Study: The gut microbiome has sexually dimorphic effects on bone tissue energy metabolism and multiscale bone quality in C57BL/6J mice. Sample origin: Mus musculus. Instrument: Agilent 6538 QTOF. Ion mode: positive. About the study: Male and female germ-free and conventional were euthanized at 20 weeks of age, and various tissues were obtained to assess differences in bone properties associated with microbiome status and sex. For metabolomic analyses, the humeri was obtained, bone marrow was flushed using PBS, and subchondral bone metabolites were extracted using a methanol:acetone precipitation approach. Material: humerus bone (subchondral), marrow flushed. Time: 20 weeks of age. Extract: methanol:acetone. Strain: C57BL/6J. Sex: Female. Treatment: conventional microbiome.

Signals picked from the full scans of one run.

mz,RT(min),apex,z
158.959,2.60,1.5e4,-
416.278,2.60,1.5e4,-
104.360,2.60,1.2e4,-
500.290,2.62,1.2e5,2
394.206,2.62,1.1e5,-
522.300,2.62,4.8e4,2
393.288,2.62,2.4e4,-
497.812,2.62,1.8e4,-
507.300,2.62,1.5e4,2
212.997,2.62,1.3e4,-
393.316,2.62,1.2e4,-
508.280,2.64,4.5e4,2
508.774,2.64,2.8e4,2
993.567,2.64,1.9e4,1
234.976,2.64,1.8e4,-
371.219,2.64,1.1e4,-
242.922,2.64,1.1e4,-
160.127,2.66,1.9e4,-
104.104,2.69,5.4e6,1
393.206,2.69,5.9e5,-
476.292,2.69,6.0e4,2
484.279,2.69,3.0e4,2
498.806,2.69,2.5e4,2
116.106,2.69,2.0e4,-
104.399,2.69,1.2e4,-
945.565,2.69,1.1e4,-
409.178,2.71,2.7e5,1
202.987,2.71,5.7e4,-
388.249,2.71,2.2e4,-
395.208,2.71,2.0e4,-
316.980,2.71,1.8e4,-
162.109,2.71,1.6e4,-
218.170,2.71,1.2e4,-
181.007,2.73,1.4e5,1
313.048,2.75,2.5e4,-
192.121,2.75,9.7e3,-
110.031,2.78,2.2e4,-
218.962,2.80,2.5e4,-
529.310,2.80,1.2e4,-
123.939,2.80,1.0e4,-
140.103,2.82,1.3e4,-
537.293,2.82,1.3e4,-
139.910,2.82,1.0e4,-
137.041,2.85,4.0e5,1
159.025,2.85,6.2e4,-
530.287,2.85,6.0e4,2
196.982,2.85,4.5e4,-
119.032,2.85,2.3e4,-
212.951,2.85,2.0e4,-
519.823,2.85,1.6e4,-
387.133,2.85,1.5e4,-
329.018,2.85,1.3e4,-
527.815,2.85,9.7e3,-
432.274,2.87,5.2e4,1
291.062,2.87,3.9e4,-
538.277,2.87,2.4e4,2
307.041,2.87,1.3e4,-
486.264,2.87,1.0e4,-
192.213,2.87,9.9e3,-
514.272,2.89,1.9e4,2
495.827,2.89,1.5e4,-
453.201,2.91,5.3e5,1
437.227,2.91,4.9e5,1
506.290,2.91,5.0e4,2
498.301,2.91,4.7e4,-
514.280,2.91,1.9e4,2
415.250,2.91,1.2e4,-
460.307,2.91,1.1e4,-
503.813,2.91,9.5e3,-
137.106,2.94,3.0e4,-
517.835,2.94,1.3e4,-
166.128,2.94,1.1e4,-
138.097,3.00,1.2e5,-
112.046,3.00,2.4e4,-
266.068,3.00,2.0e4,-
559.312,3.00,1.2e4,2
138.101,3.03,1.2e5,1
453.164,3.03,1.2e4,-
336.064,3.03,1.1e4,-
124.086,3.05,9.7e5,1
205.063,3.05,1.4e5,-
552.302,3.05,3.8e4,2
560.292,3.05,2.1e4,2
152.115,3.05,1.5e4,-
243.019,3.05,1.1e4,-
221.035,3.05,1.0e4,-
371.159,3.07,2.7e4,-
544.313,3.07,2.5e4,-
500.236,3.07,1.2e4,-
227.048,3.10,5.0e4,-
476.299,3.10,3.5e4,-
357.143,3.10,1.5e4,-
528.302,3.12,6.2e4,2
520.315,3.12,4.6e4,2
244.072,3.12,2.8e4,-
536.286,3.12,2.3e4,2
206.065,3.12,1.1e4,-
497.230,3.14,4.8e5,1
481.253,3.14,4.2e5,1
504.328,3.14,1.1e4,-
138.122,3.21,2.1e4,-
581.321,3.21,1.1e4,-
156.100,3.28,2.9e4,-
574.315,3.28,2.4e4,1
566.325,3.28,1.5e4,-
582.302,3.30,1.4e4,2
550.318,3.35,6.1e4,2
558.301,3.35,3.8e4,2
520.323,3.35,1.5e4,-
548.353,3.35,1.0e4,-
526.282,3.37,6.6e4,1
542.327,3.37,4.1e4,2
593.272,3.37,1.1e4,-
541.259,3.39,3.9e5,-
525.285,3.39,2.7e5,-
543.259,3.39,4.5e4,1
552.801,3.44,1.9e4,2
544.816,3.44,1.6e4,-
560.794,3.44,1.3e4,-
580.315,3.46,3.5e4,2
134.093,3.46,1.8e4,-
105.951,3.48,6.2e4,-
572.833,3.48,3.0e4,-
574.815,3.48,1.5e4,2
152.055,3.48,1.1e4,-
103.952,3.50,1.3e5,-
604.318,3.50,1.1e4,2
226.948,3.53,2.4e4,-
242.922,3.53,2.2e4,-
122.923,3.53,1.5e4,-
581.321,3.53,1.3e4,-
258.896,3.53,9.8e3,-
585.277,3.57,1.8e5,1
136.110,3.57,7.7e4,-
572.325,3.57,5.1e4,1
637.295,3.57,1.0e4,-
122.095,3.59,4.5e5,-
569.309,3.59,2.1e5,1
214.136,3.59,9.5e4,1
564.341,3.59,4.4e4,2
108.077,3.59,4.4e4,1
150.123,3.59,2.6e4,-
566.325,3.59,2.0e4,2
216.918,3.59,1.9e4,-
148.110,3.59,1.9e4,-
232.891,3.59,1.5e4,-
284.179,3.59,1.4e4,-
121.086,3.59,1.3e4,-
118.120,3.62,3.6e4,-
102.088,3.64,3.0e5,1
120.101,3.64,1.6e5,1
160.132,3.64,5.0e4,-
101.058,3.64,1.7e4,-
204.118,3.64,1.3e4,-
586.354,3.69,1.3e4,-
112.895,3.71,1.2e5,-
114.891,3.73,6.0e4,-
105.154,3.73,1.6e4,-
104.104,3.75,8.2e6,1
594.340,3.82,2.5e4,2
602.328,3.82,1.8e4,2
596.325,3.82,1.7e4,-
588.343,3.82,9.4e3,2
282.043,3.84,3.8e4,-
266.068,3.84,3.4e4,-
162.109,3.84,2.9e4,-
162.123,3.84,2.0e4,-
629.305,3.87,1.3e5,1
112.046,3.87,5.9e4,-
218.170,3.87,2.3e4,-
613.337,3.89,7.6e4,1
248.866,3.89,1.1e4,-
192.121,3.94,2.3e4,-
122.923,3.94,1.1e4,-
192.010,4.00,5.7e4,-
176.035,4.00,3.4e4,-
618.343,4.00,1.6e4,2
626.333,4.00,1.2e4,2
624.341,4.03,2.5e4,2
207.982,4.03,2.1e4,-
616.355,4.05,2.8e4,2
136.045,4.05,2.5e4,-
608.369,4.05,1.3e4,2
132.075,4.07,1.8e5,1
170.028,4.07,3.1e4,-
138.101,4.07,2.5e4,-
316.980,4.09,3.1e4,-
154.056,4.09,2.5e4,-
160.127,4.09,1.2e4,-
642.918,4.09,9.7e3,-
169.983,4.12,1.4e5,-
185.958,4.12,1.1e5,1
148.000,4.12,6.0e4,-
332.953,4.12,4.7e4,-
126.019,4.12,4.2e4,-
348.923,4.12,3.3e4,-
479.950,4.12,2.9e4,-
495.920,4.12,2.0e4,-
463.970,4.12,1.7e4,-
626.942,4.12,1.2e4,-
